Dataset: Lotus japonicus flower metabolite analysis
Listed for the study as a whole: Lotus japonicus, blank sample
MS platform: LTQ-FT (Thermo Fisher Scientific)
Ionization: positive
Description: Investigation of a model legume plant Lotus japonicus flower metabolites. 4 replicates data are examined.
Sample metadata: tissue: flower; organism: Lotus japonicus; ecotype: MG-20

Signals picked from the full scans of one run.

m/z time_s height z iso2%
490.177 370 8.6e4 - -
504.193 370 6.9e4 1 -
212.113 371 2.2e5 - -
258.110 372 1.9e6 - -
564.215 372 1.8e5 1 -
328.124 372 1.1e5 - -
455.116 373 1.6e5 1 -
434.187 375 2.3e5 1 -
219.027 375 1.2e5 - -
325.113 377 4.9e5 1 -
342.140 377 8.4e4 - -
204.086 379 1.7e5 - -
212.114 380 2.4e5 - -
702.269 381 2.1e5 1 -
219.027 381 1.5e5 - -
723.198 381 8.7e4 - -
262.129 382 1.9e5 1 -
361.154 383 1.0e5 - -
519.179 384 1.1e5 - -
286.114 389 1.6e5 1 -
307.043 389 7.1e4 - -
266.233 392 1.2e5 1 -
381.080 392 2.6e5 - -
294.264 392 2.5e5 - -
249.206 392 7.9e4 1 -
272.134 393 1.3e5 - -
702.269 394 4.6e5 1 7
1044.389 394 2.6e5 1 17
360.150 395 1.6e6 1 2
388.182 395 2.9e5 1 -
1386.514 395 1.4e5 1 -
522.204 395 7.1e4 - -
325.113 396 1.1e5 - -
365.106 399 7.3e4 - -
1142.428 400 1.4e5 - -
231.134 400 8.7e5 1 -
458.188 401 2.0e6 1 3
800.307 401 2.8e5 1 10
364.270 401 1.9e5 1 -
915.371 402 7.4e4 1 -
